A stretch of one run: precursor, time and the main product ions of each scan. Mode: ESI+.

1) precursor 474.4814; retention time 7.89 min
(59.062 4)
(89.063 8)
(107.072 39)
(116.966 3)
(162.949 5)
(165.089 3)
(195.041 7)
(195.135 3)
(275.260 11)
(280.101 12)
(289.277 6)
(353.257 5)
(404.810 4)
(405.312 5)
(413.311 16)
(413.816 10)
(414.316 25)
(439.322 100)
(457.338 27)
(457.471 6)
(474.487 74)

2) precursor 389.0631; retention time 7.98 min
(116.968 27)
(134.978 4)
(195.036 100)
(371.052 20)
(389.064 7)

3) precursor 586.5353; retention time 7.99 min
(285.244 2)
(313.273 34)
(551.499 100)
(569.511 3)
(586.534 11)

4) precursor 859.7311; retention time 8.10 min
(184.073 17)
(801.682 100)
(859.733 14)

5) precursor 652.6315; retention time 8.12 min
(59.064 11)
(137.131 2)
(196.039 2)
(236.238 1)
(263.237 2)
(297.277 2)
(311.296 4)
(339.285 8)
(355.291 9)
(355.323 2)
(379.287 6)
(381.296 1)
(435.351 5)
(519.448 5)
(576.578 2)
(594.583 1)
(603.537 7)
(617.522 4)
(617.556 7)
(634.589 2)
(634.619 3)
(652.629 100)

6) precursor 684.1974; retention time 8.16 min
(147.067 1)
(207.032 1)
(221.083 5)
(267.000 2)
(281.052 3)
(285.010 1)
(295.106 1)
(299.059 1)
(341.018 13)
(355.071 10)
(359.030 2)
(400.981 2)
(429.089 26)
(681.996 1)
(684.201 100)

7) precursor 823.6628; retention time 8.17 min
(640.598 12)
(764.590 25)
(823.663 100)

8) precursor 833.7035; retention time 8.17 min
(184.073 14)
(185.075 1)
(186.081 1)
(630.622 1)
(640.592 2)
(650.508 1)
(650.574 2)
(654.645 1)
(669.659 1)
(670.660 1)
(671.662 2)
(764.582 2)
(774.525 2)
(774.581 2)
(775.639 3)
(775.677 1)
(815.680 1)
(823.646 1)
(824.660 1)
(833.697 100)

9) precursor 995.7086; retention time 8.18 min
(184.073 13)
(801.682 100)
(995.717 21)

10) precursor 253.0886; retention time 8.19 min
(59.064 37)
(116.969 65)
(134.979 5)
(152.990 2)
(195.037 100)
(253.091 10)

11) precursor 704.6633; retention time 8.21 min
(59.063 10)
(184.072 3)
(185.075 1)
(262.250 1)
(626.982 1)
(628.608 4)
(646.599 1)
(646.627 1)
(702.415 2)
(704.663 100)

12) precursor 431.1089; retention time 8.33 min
(116.968 17)
(134.979 2)
(195.036 68)
(237.083 100)
(431.113 15)

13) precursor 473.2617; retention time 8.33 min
(59.063 13)
(59.069 2)
(116.969 7)
(134.980 1)
(195.037 34)
(237.083 19)
(237.104 1)
(279.095 14)
(390.970 5)
(412.962 6)
(412.979 1)
(413.042 1)
(413.316 15)
(473.267 100)

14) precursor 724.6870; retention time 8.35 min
(59.064 18)
(361.276 9)
(425.319 8)
(451.338 3)
(577.526 5)
(621.063 2)
(666.532 5)
(666.654 2)
(706.528 10)
(707.481 37)
(724.692 100)

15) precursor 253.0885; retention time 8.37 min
(59.063 42)
(88.937 2)
(114.953 2)
(116.968 60)
(134.979 5)
(195.036 100)
(253.089 11)

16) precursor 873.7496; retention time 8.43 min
(184.074 16)
(815.698 100)
(873.750 15)

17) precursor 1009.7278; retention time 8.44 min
(184.073 12)
(815.697 100)
(1009.723 22)

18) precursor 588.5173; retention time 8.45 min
(59.062 18)
(60.067 1)
(107.101 1)
(116.964 1)
(181.083 2)
(195.035 8)
(269.242 1)
(283.258 1)
(297.280 1)
(369.349 10)
(394.071 2)
(399.229 1)
(425.307 2)
(425.342 1)
(471.291 1)
(528.330 2)
(553.401 2)
(553.512 10)
(571.450 4)
(571.471 1)
(571.533 3)
(588.523 100)

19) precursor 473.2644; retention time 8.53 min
(59.064 28)
(59.076 5)
(116.967 9)
(134.973 3)
(195.034 48)
(217.022 5)
(237.080 25)
(279.083 10)
(279.094 40)
(412.966 6)
(412.995 9)
(413.318 11)
(473.266 100)

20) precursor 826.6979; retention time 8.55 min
(184.073 39)
(264.270 7)
(278.286 19)
(467.372 4)
(493.393 5)
(616.626 2)
(628.633 13)
(630.648 4)
(644.581 2)
(646.651 42)
(654.619 6)
(664.658 6)
(767.477 3)
(767.622 2)
(778.605 19)
(791.672 2)
(808.698 100)
(814.697 2)
(815.698 47)
(816.672 3)
(816.713 3)
(824.000 2)

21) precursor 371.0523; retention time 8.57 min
(59.062 11)
(59.074 2)
(116.968 40)
(129.050 5)
(134.992 4)
(152.987 3)
(161.035 4)
(184.851 4)
(190.904 2)
(195.037 84)
(232.981 4)
(268.265 12)
(268.948 26)
(293.006 4)
(310.984 12)
(311.002 11)
(328.994 6)
(329.010 22)
(354.368 3)
(371.057 100)

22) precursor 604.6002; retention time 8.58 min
(217.022 1)
(224.236 1)
(236.237 24)
(238.259 1)
(250.253 3)
(252.267 2)
(254.249 3)
(264.268 15)
(268.268 1)
(282.268 1)
(282.285 1)
(368.407 1)
(411.039 1)
(531.353 2)
(574.595 2)
(574.616 1)
(586.588 9)
(604.600 100)

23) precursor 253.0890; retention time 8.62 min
(59.063 41)
(88.937 2)
(114.953 2)
(116.968 64)
(134.980 5)
(152.990 2)
(195.036 100)
(253.090 11)

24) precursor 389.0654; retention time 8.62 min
(116.968 25)
(134.979 4)
(152.989 2)
(195.036 100)
(371.053 20)
(389.064 7)

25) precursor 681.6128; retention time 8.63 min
(59.063 21)
(250.240 3)
(278.283 11)
(384.322 3)
(439.211 4)
(440.205 3)
(495.266 8)
(496.260 13)
(496.278 4)
(551.331 5)
(552.327 22)
(552.367 3)
(600.583 4)
(605.593 7)
(608.391 33)
(608.431 3)
(618.617 29)
(623.372 2)
(623.634 4)
(636.622 12)
(646.569 2)
(664.455 100)

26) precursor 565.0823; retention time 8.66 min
(116.970 2)
(195.036 23)
(268.950 2)
(310.996 5)
(329.006 13)
(371.052 100)
(565.082 10)

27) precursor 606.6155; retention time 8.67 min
(266.283 19)
(284.295 3)
(340.357 8)
(588.607 25)
(589.554 1)
(606.615 100)

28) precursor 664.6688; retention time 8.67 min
(59.063 10)
(278.282 7)
(279.288 9)
(280.287 5)
(296.291 2)
(297.298 2)
(496.264 4)
(588.593 2)
(606.603 1)
(608.388 4)
(616.622 2)
(628.614 2)
(628.640 3)
(629.523 2)
(629.552 2)
(644.630 1)
(645.639 1)
(646.573 2)
(646.640 45)
(647.537 3)
(647.658 2)
(664.666 100)

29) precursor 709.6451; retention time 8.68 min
(59.062 93)
(60.066 8)
(253.086 8)
(370.353 7)
(383.335 10)
(608.400 13)
(630.605 10)
(633.637 13)
(646.631 68)
(650.641 10)
(651.663 10)
(652.198 13)
(664.428 17)
(664.455 14)
(664.629 10)
(664.663 13)
(667.231 13)
(668.233 70)
(668.255 36)
(668.336 100)
(692.483 51)
(709.638 80)

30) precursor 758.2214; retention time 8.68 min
(147.064 2)
(184.073 33)
(207.033 2)
(221.086 2)
(239.095 1)
(281.050 14)
(295.111 1)
(299.059 2)
(326.961 1)
(341.019 7)
(355.073 7)
(359.035 1)
(415.034 5)
(429.088 7)
(460.939 1)
(503.109 16)
(758.220 100)

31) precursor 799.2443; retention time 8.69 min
(59.063 5)
(184.072 11)
(217.017 54)
(393.044 2)
(411.045 100)
(587.054 8)
(605.073 30)
(781.067 3)

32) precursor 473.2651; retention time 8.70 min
(59.062 26)
(116.968 10)
(134.980 5)
(195.036 62)
(200.063 4)
(217.023 3)
(232.991 5)
(237.072 4)
(237.083 27)
(279.093 13)
(390.985 14)
(473.264 100)

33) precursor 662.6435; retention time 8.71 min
(264.267 12)
(278.284 28)
(296.296 3)
(614.628 3)
(626.623 12)
(644.630 100)
(662.640 22)

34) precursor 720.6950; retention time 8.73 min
(59.064 8)
(184.074 4)
(195.036 1)
(278.284 1)
(369.353 2)
(577.660 1)
(579.532 22)
(644.629 2)
(644.657 1)
(662.537 1)
(662.649 1)
(685.473 1)
(702.633 1)
(703.565 1)
(703.603 1)
(720.696 100)

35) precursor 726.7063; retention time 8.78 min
(59.063 9)
(337.283 5)
(363.287 4)
(369.347 10)
(427.382 5)
(453.357 9)
(467.423 4)
(495.441 3)
(551.502 5)
(611.535 3)
(618.626 3)
(619.620 5)
(620.635 6)
(650.649 5)
(667.499 3)
(668.554 3)
(668.606 11)
(668.638 12)
(685.438 8)
(691.560 5)
(709.588 8)
(726.703 100)

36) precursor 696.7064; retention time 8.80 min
(59.063 4)
(147.116 2)
(161.133 2)
(243.210 2)
(293.211 11)
(311.222 9)
(369.352 100)
(581.541 5)
(679.564 11)

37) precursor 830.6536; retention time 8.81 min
(116.967 5)
(184.074 87)
(185.077 12)
(195.036 100)
(618.614 5)
(812.707 7)

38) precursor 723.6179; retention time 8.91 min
(59.063 14)
(369.352 2)
(370.358 2)
(579.360 2)
(580.365 6)
(682.353 5)
(706.504 100)
(723.624 86)

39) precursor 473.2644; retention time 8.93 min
(59.063 16)
(114.950 3)
(116.968 8)
(131.996 2)
(195.036 52)
(237.081 33)
(279.093 22)
(412.958 6)
(473.266 100)

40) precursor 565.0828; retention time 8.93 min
(116.969 3)
(195.036 21)
(268.952 5)
(295.002 3)
(310.998 4)
(329.007 16)
(353.044 3)
(371.053 100)
(565.076 9)

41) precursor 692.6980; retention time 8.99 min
(59.063 11)
(195.041 1)
(307.261 2)
(326.241 1)
(339.289 1)
(368.394 1)
(393.338 2)
(577.496 1)
(634.623 1)
(634.662 2)
(639.414 2)
(657.581 5)
(672.594 2)
(672.623 6)
(672.643 3)
(674.643 4)
(675.422 1)
(675.470 1)
(675.556 1)
(675.628 2)
(675.679 1)
(692.699 100)

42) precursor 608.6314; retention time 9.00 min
(268.300 25)
(286.310 3)
(340.358 10)
(573.489 1)
(590.621 32)
(591.381 1)
(591.555 2)
(591.589 1)
(591.638 1)
(608.632 100)

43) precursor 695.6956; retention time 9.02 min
(252.266 2)
(264.269 28)
(282.279 4)
(580.536 21)
(602.622 3)
(614.620 10)
(632.631 100)
(650.643 33)
(660.597 3)
(695.698 8)

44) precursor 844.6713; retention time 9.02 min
(116.969 4)
(184.073 6)
(195.036 76)
(632.634 4)
(786.596 16)
(844.671 100)

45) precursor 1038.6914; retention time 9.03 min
(116.968 5)
(184.073 6)
(195.036 57)
(282.282 3)
(310.312 7)
(311.311 6)
(371.055 69)
(389.064 100)
(613.543 6)
(614.562 6)
(615.580 3)
(672.627 8)
(844.639 3)
(844.683 11)
(844.726 13)
(931.459 2)
(978.678 2)
(985.768 13)
(1003.746 5)
(1021.545 2)
(1021.835 31)
(1038.700 39)

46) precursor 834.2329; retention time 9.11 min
(184.075 5)
(222.081 2)
(281.052 4)
(283.051 2)
(355.068 10)
(356.073 8)
(357.067 6)
(417.043 2)
(503.106 2)
(505.100 2)
(535.430 4)
(537.449 5)
(561.454 3)
(575.510 6)
(577.517 2)
(589.486 3)
(651.533 3)
(775.508 5)
(775.553 3)
(817.640 3)
(817.711 2)
(834.236 100)

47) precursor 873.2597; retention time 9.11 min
(59.060 5)
(59.067 2)
(116.970 2)
(124.997 1)
(184.074 60)
(187.836 2)
(195.033 9)
(196.034 2)
(411.047 2)
(593.532 3)
(599.488 6)
(686.651 2)
(687.635 2)
(814.662 12)
(815.643 24)
(815.691 17)
(815.718 20)
(815.742 2)
(855.710 10)
(856.698 2)
(873.259 100)

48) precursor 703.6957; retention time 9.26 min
(184.072 5)
(300.302 1)
(360.352 6)
(640.625 14)
(685.559 1)
(701.413 1)
(703.696 100)

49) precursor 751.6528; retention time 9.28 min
(59.062 6)
(390.295 1)
(710.392 40)
(751.652 100)

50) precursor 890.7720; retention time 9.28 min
(232.992 5)
(261.221 2)
(339.290 3)
(573.487 32)
(575.502 25)
(577.517 6)
(589.491 2)
(590.487 7)
(591.489 12)
(592.502 9)
(593.501 9)
(599.502 14)
(601.520 39)
(602.522 5)
(603.530 13)
(619.518 2)
(696.593 4)
(837.725 4)
(855.740 78)
(873.719 2)
(873.748 6)
(890.772 100)

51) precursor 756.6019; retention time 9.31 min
(184.071 4)
(337.240 23)
(355.251 5)
(360.353 1)
(397.295 2)
(416.313 1)
(696.588 38)
(714.586 1)
(738.618 1)
(756.602 100)

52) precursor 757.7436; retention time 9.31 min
(83.089 3)
(100.113 30)
(184.074 5)
(337.241 11)
(338.244 9)
(355.254 3)
(356.258 3)
(361.352 1)
(397.299 1)
(398.294 3)
(416.304 1)
(637.526 2)
(696.570 4)
(697.592 30)
(715.600 2)
(722.621 2)
(740.639 1)
(757.739 100)

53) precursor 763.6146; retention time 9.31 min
(184.076 6)
(185.074 3)
(463.377 10)
(464.378 9)
(465.396 33)
(466.398 51)
(491.408 11)
(492.415 18)
(518.430 5)
(519.445 7)
(520.444 21)
(545.456 13)
(546.459 36)
(573.482 8)
(574.493 22)
(601.525 4)
(602.524 19)
(680.605 4)
(681.622 100)
(703.619 7)
(728.636 3)
(746.637 14)

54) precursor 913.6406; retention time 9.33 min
(116.968 5)
(195.036 100)
(239.129 5)
(590.490 9)
(591.506 8)
(592.493 14)
(599.511 6)
(600.502 12)
(601.523 6)
(602.526 14)
(613.484 16)
(614.486 36)
(615.488 23)
(615.512 6)
(616.496 30)
(618.530 5)
(625.504 5)
(626.510 6)
(640.631 15)
(878.740 17)
(896.736 73)
(913.640 70)

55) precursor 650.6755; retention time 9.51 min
(264.267 2)
(268.305 5)
(282.279 2)
(282.316 15)
(286.309 1)
(296.329 3)
(300.324 3)
(354.371 2)
(368.389 4)
(382.397 1)
(456.342 1)
(592.613 1)
(615.633 1)
(632.605 1)
(632.666 32)
(633.658 2)
(650.681 100)

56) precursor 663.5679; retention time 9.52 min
(135.117 4)
(147.119 2)
(161.131 4)
(175.147 3)
(243.211 3)
(273.254 3)
(277.214 11)
(295.227 31)
(369.352 100)
(439.199 2)
(495.267 10)
(551.321 8)
(663.565 74)

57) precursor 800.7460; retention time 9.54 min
(184.073 31)
(262.256 11)
(264.268 33)
(282.278 5)
(439.377 8)
(467.360 5)
(479.405 9)
(502.490 13)
(502.513 5)
(516.475 9)
(518.491 20)
(520.511 71)
(521.451 20)
(543.444 6)
(544.498 5)
(561.483 12)
(577.529 5)
(742.553 5)
(765.628 6)
(782.734 100)
(783.655 8)
(800.744 65)

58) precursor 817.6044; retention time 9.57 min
(59.063 1)
(184.072 5)
(517.408 1)
(517.440 1)
(518.422 1)
(519.436 6)
(520.445 5)
(521.453 3)
(522.461 1)
(523.470 2)
(524.463 1)
(547.471 2)
(548.476 2)
(573.493 2)
(597.484 3)
(599.497 4)
(600.502 5)
(601.508 2)
(759.569 13)
(800.647 1)
(800.676 5)
(817.604 100)

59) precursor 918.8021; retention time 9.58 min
(195.036 1)
(261.220 1)
(575.508 2)
(591.494 1)
(599.500 3)
(601.522 14)
(602.517 2)
(603.536 14)
(604.551 1)
(605.535 2)
(617.513 2)
(618.520 6)
(619.519 8)
(620.532 3)
(621.532 4)
(629.551 2)
(865.757 1)
(883.774 24)
(900.795 1)
(901.752 1)
(901.784 2)
(918.801 100)

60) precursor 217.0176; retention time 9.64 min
(55.058 2)
(59.064 1)
(83.050 5)
(89.058 2)
(95.088 1)
(97.995 1)
(98.976 3)
(101.063 2)
(111.044 6)
(113.059 2)
(115.965 4)
(127.074 2)
(129.055 1)
(133.974 2)
(155.072 9)
(157.024 1)
(157.042 2)
(157.976 1)
(173.080 13)
(175.985 9)
(199.096 2)
(217.019 100)

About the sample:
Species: Homo sapiens
Clinical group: no significant arthralgia, stayed on therapy
Method: positive mode
Treatment: aromatase inhibitor therapy
Material: serum
Time: 3 months
Dataset: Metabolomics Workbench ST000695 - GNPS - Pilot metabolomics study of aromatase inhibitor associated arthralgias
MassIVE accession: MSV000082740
